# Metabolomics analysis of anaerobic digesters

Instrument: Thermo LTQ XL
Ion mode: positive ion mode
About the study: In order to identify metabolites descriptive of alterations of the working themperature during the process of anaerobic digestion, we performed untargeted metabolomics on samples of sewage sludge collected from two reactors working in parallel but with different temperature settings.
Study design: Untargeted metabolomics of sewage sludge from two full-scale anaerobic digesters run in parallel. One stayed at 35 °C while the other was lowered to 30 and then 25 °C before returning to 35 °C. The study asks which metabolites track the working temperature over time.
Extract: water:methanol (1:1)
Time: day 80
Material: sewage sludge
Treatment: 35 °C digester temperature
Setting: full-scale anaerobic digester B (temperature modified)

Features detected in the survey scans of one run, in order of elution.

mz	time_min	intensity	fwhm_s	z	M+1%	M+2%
104.997	12.37	8.3e3	11	-	-	-
269.099	12.38	1.2e4	24	-	-	-
719.504	12.38	1.0e4	7	-	-	-
80.948	12.40	3.6e4	19	-	-	-
451.150	12.40	3.3e4	20	-	-	-
697.522	12.40	2.6e4	10	1	49	-
601.188	12.40	2.1e4	28	-	-	-
220.941	12.40	1.1e4	20	-	-	-
260.044	12.40	1.1e4	4	-	-	-
195.079	12.40	1.0e4	12	-	-	-
81.987	12.41	5.7e4	20	-	-	-
104.990	12.41	3.8e4	14	-	-	-
286.121	12.41	3.8e4	19	-	-	-
324.062	12.41	1.5e4	6	-	-	-
308.105	12.43	1.8e4	14	-	-	-
83.060	12.43	1.0e4	8	-	-	-
325.073	12.46	9.7e4	40	-	-	-
268.096	12.46	5.0e4	4	-	-	-
286.107	12.46	4.0e4	21	-	-	-
131.162	12.46	1.3e4	19	-	-	-
458.635	12.47	4.6e4	20	2	48	-
308.089	12.47	3.2e4	12	-	-	-
268.103	12.47	2.6e4	28	-	-	-
288.110	12.49	1.7e5	103	-	-	-
74.096	12.49	9.9e4	15	-	-	-
165.109	12.49	8.3e4	10	-	-	-
82.026	12.49	3.3e4	12	-	-	-
382.028	12.49	2.2e4	35	-	-	-
324.076	12.49	1.8e4	6	-	-	-
601.690	12.49	1.4e4	24	-	-	-
464.305	12.49	1.1e4	15	-	-	-
118.086	12.50	2.0e4	11	-	-	-
193.142	12.50	1.3e4	13	-	-	-
217.104	12.50	8.7e3	22	-	-	-
288.116	12.52	2.6e4	5	-	-	-
101.071	12.52	2.5e4	21	-	-	-
194.671	12.52	1.5e4	14	-	-	-
222.152	12.52	1.5e4	12	-	-	-
277.061	12.52	1.2e4	5	-	-	-
420.279	12.52	7.8e3	11	-	-	-
180.987	12.53	3.3e4	10	-	-	-
452.148	12.53	1.5e4	22	-	-	-
243.287	12.53	8.0e3	7	-	-	-
344.167	12.54	3.2e5	37	1	11	6
123.091	12.54	1.0e5	29	-	-	-
204.141	12.56	2.6e4	24	-	-	-
308.104	12.56	2.0e4	6	-	-	-
151.096	12.57	1.3e4	24	-	-	-
611.172	12.57	1.1e4	19	-	-	-
104.996	12.57	7.5e3	8	-	-	-
479.276	12.59	1.6e4	73	-	-	-
164.104	12.59	1.2e4	14	-	-	-
286.130	12.59	8.9e3	12	-	-	-
473.338	12.60	2.0e4	10	-	-	-
375.251	12.60	1.2e4	11	-	-	-
173.078	12.60	9.7e3	7	-	-	-
449.216	12.63	3.9e4	40	-	-	-
286.122	12.63	2.7e4	8	-	-	-
325.073	12.65	9.3e4	12	-	-	-
289.112	12.65	2.6e4	8	-	-	-
268.097	12.66	3.8e4	12	-	-	-
308.089	12.66	2.8e4	19	-	-	-
120.968	12.66	2.2e4	7	-	-	-
327.070	12.66	7.4e3	4	-	-	-
344.984	12.68	2.3e4	12	-	-	-
458.638	12.68	1.9e4	11	-	-	-
324.077	12.69	1.8e4	14	-	-	-
60.044	12.69	1.1e4	4	-	-	-
306.264	12.69	1.0e4	12	-	-	-
326.067	12.71	7.4e4	56	1	15	-
594.206	12.71	3.4e4	15	-	-	-
104.107	12.71	3.0e4	14	-	-	-
222.152	12.71	1.8e4	32	-	-	-
243.287	12.71	1.0e4	28	-	-	-
164.079	12.71	9.6e3	27	-	-	-
165.109	12.72	9.8e4	13	1	7	-
80.947	12.72	2.0e4	12	-	-	-
158.996	12.74	3.4e4	25	-	-	-
402.047	12.74	1.2e4	51	-	-	-
324.079	12.74	1.0e4	5	-	-	-
82.026	12.75	2.2e4	15	-	-	-
112.896	12.77	1.4e4	10	-	-	-
114.893	12.77	7.9e3	6	-	-	-
370.295	12.78	1.1e4	21	-	-	-
170.128	12.80	3.1e4	39	-	-	-
286.101	12.80	1.4e4	18	-	-	-
594.199	12.80	1.2e4	7	-	-	-
269.101	12.80	1.2e4	12	-	-	-
375.250	12.80	1.2e4	9	-	-	-
64.023	12.80	8.9e3	22	-	-	-
78.955	12.81	9.1e3	12	-	-	-
59.061	12.83	1.6e4	4	-	-	-
294.929	12.83	9.6e3	8	-	-	-
193.142	12.84	9.5e3	12	-	-	-
266.157	12.84	8.0e3	4	-	-	-
391.284	12.86	1.6e4	34	-	-	-
164.106	12.87	5.4e4	4	-	-	-
286.120	12.87	4.2e4	16	-	-	-
286.129	12.87	1.3e4	13	-	-	-
60.043	12.87	1.0e4	6	-	-	-
168.122	12.87	8.1e3	9	-	-	-
286.107	12.89	3.8e4	39	-	-	-
176.139	12.89	2.0e4	14	-	-	-
324.076	12.89	1.9e4	15	-	-	-
164.113	12.91	4.1e4	10	-	-	-
286.122	12.91	3.2e4	24	-	-	-
390.099	12.91	1.2e4	7	-	-	-
186.995	12.93	1.1e5	12	-	-	-
324.079	12.93	8.9e3	5	-	-	-
112.895	12.94	1.7e4	20	-	-	-
131.162	12.94	1.3e4	18	-	-	-
146.094	12.96	1.9e4	5	-	-	-
289.114	12.96	1.4e4	9	-	-	-
286.097	12.96	1.1e4	19	-	-	-
325.072	12.97	6.8e4	20	-	-	-
82.026	12.97	2.0e4	12	-	-	-
420.280	12.97	1.1e4	39	-	-	-
130.059	12.97	7.7e3	8	-	-	-
178.125	12.99	6.4e4	60	-	-	-
118.086	12.99	3.1e4	45	-	-	-
308.102	12.99	2.1e4	28	-	-	-
146.093	12.99	1.7e4	27	-	-	-
284.085	12.99	7.6e3	9	-	-	-
61.047	13.00	1.3e4	10	-	-	-
217.104	13.00	1.1e4	60	-	-	-
326.068	13.02	4.6e4	10	-	-	-
268.103	13.02	3.7e4	12	-	-	-
419.276	13.02	3.6e4	70	-	-	-
96.921	13.02	3.5e4	29	-	-	-
451.150	13.02	1.8e4	14	-	-	-
308.103	13.02	1.5e4	8	-	-	-
289.112	13.02	1.5e4	43	-	-	-
151.096	13.02	1.1e4	31	-	-	-
270.094	13.02	8.5e3	10	-	-	-
124.086	13.03	1.4e4	9	-	-	-
199.180	13.03	1.3e4	20	-	-	-
193.143	13.03	1.3e4	10	-	-	-
98.918	13.03	1.1e4	24	-	-	-
194.670	13.03	8.4e3	16	-	-	-
458.347	13.05	1.2e4	39	-	-	-
384.025	13.05	8.5e3	10	-	-	-
122.964	13.06	1.5e4	11	-	-	-
279.159	13.06	1.4e4	6	-	-	-
268.097	13.08	5.1e4	4	-	-	-
450.219	13.08	9.0e3	6	-	-	-
320.094	13.09	1.1e4	23	-	-	-
183.047	13.11	1.1e4	19	-	-	-
80.948	13.12	1.8e4	19	-	-	-
117.113	13.14	9.6e3	12	-	-	-
464.305	13.15	9.8e3	6	-	-	-
364.091	13.17	3.6e4	105	-	-	-
118.086	13.18	2.3e4	10	-	-	-
164.095	13.18	9.6e3	17	-	-	-
165.013	13.21	4.5e4	19	-	-	-
284.085	13.21	1.1e4	32	-	-	-
370.295	13.21	9.4e3	15	-	-	-
192.141	13.24	1.3e5	125	-	-	-
326.068	13.24	4.0e4	20	-	-	-
65.019	13.24	2.1e4	9	-	-	-
294.929	13.24	1.5e4	14	-	-	-
286.127	13.26	1.1e4	12	-	-	-
284.972	13.26	8.3e3	11	-	-	-
164.098	13.27	1.5e4	20	-	-	-
164.122	13.27	1.1e4	10	-	-	-
243.287	13.27	8.2e3	6	-	-	-
165.109	13.29	2.3e5	25	-	-	-
82.026	13.29	1.7e4	15	-	-	-
406.072	13.29	1.0e4	15	-	-	-
256.939	13.29	9.2e3	5	-	-	-
193.143	13.29	8.9e3	6	-	-	-
130.159	13.30	2.0e5	88	-	-	-
64.017	13.30	1.0e4	4	-	-	-
286.108	13.32	4.5e4	12	-	-	-
286.121	13.32	2.6e4	35	-	-	-
199.180	13.32	1.4e4	12	-	-	-
77.071	13.33	1.6e4	44	-	-	-
325.073	13.35	6.0e4	29	-	-	-
268.098	13.35	2.3e4	13	-	-	-
176.139	13.35	1.9e4	20	-	-	-
414.321	13.35	1.3e4	67	-	-	-
123.091	13.36	2.8e5	50	-	-	-
309.098	13.36	5.1e4	5	-	-	-
112.895	13.36	1.8e4	23	-	-	-
286.098	13.36	1.2e4	4	-	-	-
98.919	13.36	1.1e4	18	-	-	-
308.100	13.36	1.0e4	9	-	-	-
74.096	13.37	1.5e5	107	-	-	-
178.125	13.37	4.3e4	7	-	-	-
146.094	13.37	1.5e4	14	-	-	-
83.060	13.37	7.7e3	8	-	-	-
420.970	13.39	9.7e3	20	-	-	-
240.015	13.40	2.2e4	12	-	-	-
324.061	13.40	1.4e4	27	-	-	-
168.122	13.40	1.2e4	23	-	-	-
197.955	13.40	1.1e4	23	-	-	-
207.159	13.42	1.2e4	47	-	-	-
98.975	13.43	3.6e4	5	-	-	-
166.112	13.43	1.4e4	12	-	-	-
370.295	13.43	8.8e3	5	-	-	-
309.098	13.45	3.5e4	12	-	-	-
151.096	13.45	1.3e4	12	-	-	-
262.042	13.45	1.2e4	11	-	-	-
240.999	13.46	1.2e5	58	-	-	-
338.967	13.46	1.1e5	56	-	-	-
278.955	13.46	7.0e4	36	-	-	-
200.027	13.46	3.1e4	37	-	-	-
200.018	13.46	2.5e4	19	-	-	-
420.971	13.46	1.8e4	12	-	-	-
243.287	13.46	1.1e4	6	-	-	-
194.668	13.46	7.5e3	14	-	-	-
164.095	13.48	1.1e4	12	-	-	-
180.978	13.49	3.4e5	48	1	5	-
384.082	13.49	4.2e4	54	-	-	-
200.026	13.49	2.4e4	8	-	-	-
261.047	13.49	9.2e3	18	-	-	-
131.117	13.51	6.9e4	23	-	-	-
200.042	13.51	1.2e4	14	-	-	-
158.996	13.52	3.2e5	12	-	-	-
98.975	13.52	2.6e4	7	-	-	-
288.117	13.52	1.9e4	31	-	-	-
386.073	13.52	1.0e4	9	-	-	-
166.114	13.54	1.6e4	12	-	-	-
305.087	13.54	1.6e4	32	-	-	-
496.956	13.54	1.3e4	20	-	-	-
420.280	13.54	9.8e3	6	-	-	-
256.939	13.54	8.2e3	16	-	-	-
222.005	13.55	8.8e4	53	1	9	-
305.157	13.55	9.9e3	15	-	-	-
164.116	13.57	3.5e4	16	-	-	-
96.921	13.57	1.5e4	12	-	-	-
269.100	13.57	8.8e3	20	-	-	-
177.006	13.57	8.2e3	8	-	-	-
165.109	13.58	3.0e5	16	-	-	-
164.140	13.58	1.6e4	14	-	-	-
191.022	13.58	9.1e3	22	-	-	-
193.144	13.58	8.0e3	6	-	-	-
214.084	13.58	7.9e3	8	-	-	-
164.080	13.60	1.9e4	32	-	-	-
60.043	13.60	1.2e4	24	-	-	-
192.052	13.60	8.4e3	20	-	-	-
82.970	13.60	7.3e3	30	-	-	-
158.012	13.61	1.5e5	17	-	-	-
309.098	13.61	4.1e4	17	-	-	-
507.328	13.61	1.7e4	29	-	-	-
200.014	13.61	1.3e4	36	-	-	-
286.100	13.61	1.0e4	10	-	-	-
339.971	13.61	1.0e4	29	-	-	-
165.109	13.63	3.1e5	5	-	-	-
164.105	13.63	6.6e4	5	-	-	-
65.019	13.63	2.2e4	30	-	-	-
64.016	13.63	1.8e4	6	-	-	-
96.921	13.63	1.8e4	37	-	-	-
197.960	13.63	1.6e4	10	-	-	-
98.919	13.63	1.1e4	16	-	-	-
420.279	13.66	1.1e4	6	-	-	-
82.026	13.67	1.6e4	40	-	-	-
178.125	13.69	4.6e4	55	-	-	-
146.093	13.69	2.7e4	4	-	-	-
165.107	13.69	2.1e4	29	-	-	-
164.140	13.69	1.4e4	10	-	-	-
279.159	13.69	1.2e4	4	-	-	-
192.544	13.69	1.1e4	10	-	-	-
320.095	13.69	1.0e4	12	-	-	-
242.003	13.69	9.8e3	8	-	-	-
260.196	13.69	8.6e3	12	-	-	-
158.996	13.70	3.1e5	12	-	-	-
98.975	13.70	3.3e4	6	-	-	-
261.130	13.70	1.1e4	30	-	-	-
358.012	13.70	1.1e4	20	-	-	-
402.046	13.70	9.9e3	9	-	-	-
414.323	13.70	9.1e3	6	-	-	-
463.304	13.72	1.9e4	6	-	-	-
370.295	13.72	1.3e4	28	-	-	-
200.042	13.72	9.9e3	10	-	-	-
123.091	13.73	3.0e5	12	-	-	-
120.966	13.73	2.0e5	10	-	-	-
375.251	13.73	8.2e3	10	-	-	-
200.018	13.75	3.3e4	9	-	-	-
98.975	13.75	2.5e4	7	-	-	-
181.981	13.75	1.3e4	4	-	-	-
77.004	13.75	7.9e3	6	-	-	-
150.094	13.77	1.7e4	43	-	-	-
164.093	13.77	1.0e4	12	-	-	-
305.156	13.77	9.0e3	6	-	-	-
320.978	13.77	8.8e3	11	-	-	-
104.107	13.79	2.0e4	44	-	-	-
436.944	13.79	1.3e4	39	-	-	-
164.140	13.79	1.3e4	7	-	-	-
256.951	13.79	1.3e4	6	-	-	-
523.302	13.79	1.1e4	58	-	-	-
223.009	13.79	9.5e3	12	-	-	-
166.116	13.79	9.2e3	32	-	-	-
139.990	13.80	1.4e4	12	-	-	-
122.964	13.80	1.1e4	45	-	-	-
242.003	13.80	7.9e3	6	-	-	-
200.105	13.80	7.3e3	14	-	-	-
593.201	13.82	8.2e3	6	-	-	-
286.108	13.83	1.8e4	4	-	-	-
377.007	13.83	1.6e4	42	-	-	-
324.061	13.83	1.2e4	20	-	-	-
186.995	13.83	1.0e4	11	-	-	-
164.095	13.85	1.5e4	12	-	-	-
256.948	13.85	1.3e4	15	-	-	-
191.022	13.85	1.0e4	18	-	-	-
158.987	13.85	7.6e3	7	-	-	-
183.047	13.86	3.7e4	32	-	-	-
256.939	13.86	1.5e4	59	-	-	-
163.132	13.86	1.1e4	39	-	-	-
141.005	13.86	1.0e4	6	-	-	-
123.091	13.88	3.4e5	9	-	-	-
165.109	13.88	3.2e5	4	-	-	-
326.069	13.88	1.7e4	7	-	-	-
496.956	13.88	9.6e3	22	-	-	-
200.996	13.89	1.5e4	33	-	-	-
464.306	13.89	1.2e4	34	-	-	-
158.001	13.89	8.6e3	22	-	-	-
200.018	13.91	3.4e4	6	-	-	-
286.106	13.91	2.7e4	7	-	-	-
286.121	13.91	2.1e4	43	-	-	-
286.122	13.91	1.9e4	29	-	-	-
61.047	13.91	1.5e4	53	-	-	-
320.094	13.91	8.3e3	13	-	-	-
158.996	13.92	3.2e5	10	-	-	-
158.012	13.92	1.5e5	12	-	-	-
302.305	13.94	8.5e3	12	-	-	-
164.123	13.95	1.6e4	20	-	-	-
309.098	13.97	2.2e4	17	-	-	-
268.103	13.97	2.0e4	25	-	-	-
164.171	13.97	1.9e4	229	-	-	-
167.110	13.97	8.6e3	10	-	-	-
164.128	13.97	8.2e3	8	-	-	-
130.159	13.98	1.7e5	54	-	-	-
218.943	13.98	1.3e4	34	-	-	-
139.990	13.98	1.1e4	12	-	-	-
288.117	14.00	1.4e4	24	-	-	-
165.109	14.01	3.4e5	7	-	-	-
158.985	14.01	1.6e4	13	-	-	-
277.477	14.01	1.1e4	22	-	-	-
207.159	14.01	1.0e4	12	-	-	-
213.934	14.01	1.0e4	20	-	-	-
286.125	14.01	9.8e3	7	-	-	-
420.279	14.01	7.9e3	7	-	-	-
199.941	14.01	7.4e3	8	-	-	-
325.072	14.04	3.1e4	7	-	-	-
114.091	14.04	1.5e4	20	-	-	-
243.287	14.04	1.1e4	27	-	-	-
572.943	14.04	7.8e3	9	-	-	-
193.143	14.04	7.7e3	15	-	-	-
159.999	14.06	1.1e4	37	-	-	-
81.988	14.07	5.0e4	20	-	-	-
168.123	14.07	1.2e4	12	-	-	-
282.013	14.07	9.1e3	13	-	-	-
385.085	14.07	7.9e3	7	-	-	-
146.094	14.09	2.3e4	17	-	-	-
112.895	14.09	1.8e4	12	-	-	-
141.005	14.09	1.6e4	4	-	-	-
200.030	14.09	1.1e4	21	-	-	-
165.109	14.10	3.0e5	4	-	-	-
200.018	14.10	3.5e4	5	-	-	-
309.099	14.10	2.0e4	20	-	-	-
436.945	14.10	1.1e4	16	-	-	-
267.172	14.10	1.1e4	17	-	-	-
261.047	14.10	9.1e3	13	-	-	-
177.006	14.10	8.7e3	10	-	-	-
256.952	14.13	1.4e4	27	-	-	-
155.154	14.13	1.2e4	11	-	-	-
192.544	14.13	7.7e3	8	-	-	-
242.087	14.15	2.3e4	57	-	-	-
158.984	14.15	2.3e4	6	-	-	-
164.140	14.15	1.8e4	12	-	-	-
164.080	14.15	1.7e4	29	-	-	-
455.348	14.18	8.2e3	4	-	-	-
60.057	14.19	1.3e4	22	-	-	-
523.302	14.19	1.2e4	7	-	-	-
200.006	14.19	8.0e3	9	-	-	-
197.960	14.19	7.2e3	12	-	-	-
199.001	14.21	2.8e4	60	-	-	-
286.107	14.21	1.7e4	30	-	-	-
463.305	14.21	1.5e4	12	-	-	-
262.042	14.21	1.2e4	13	-	-	-
164.125	14.21	1.1e4	6	-	-	-
192.052	14.21	1.0e4	13	-	-	-
197.955	14.21	1.0e4	21	-	-	-
81.987	14.22	4.5e4	26	-	-	-
200.018	14.22	2.7e4	9	-	-	-
158.986	14.22	1.6e4	22	-	-	-
165.965	14.22	1.2e4	7	-	-	-
181.981	14.22	9.7e3	26	-	-	-
98.919	14.22	8.7e3	9	-	-	-
567.329	14.22	8.6e3	9	-	-	-
191.022	14.22	7.8e3	8	-	-	-
325.073	14.23	2.6e4	12	-	-	-
356.472	14.23	1.0e4	8	-	-	-
213.934	14.23	1.0e4	12	-	-	-
326.068	14.25	2.3e4	17	-	-	-
96.921	14.25	2.1e4	12	-	-	-
307.488	14.25	1.5e4	25	-	-	-
118.086	14.26	2.0e4	4	-	-	-
166.114	14.26	1.8e4	12	-	-	-
158.012	14.28	1.7e5	20	-	-	-
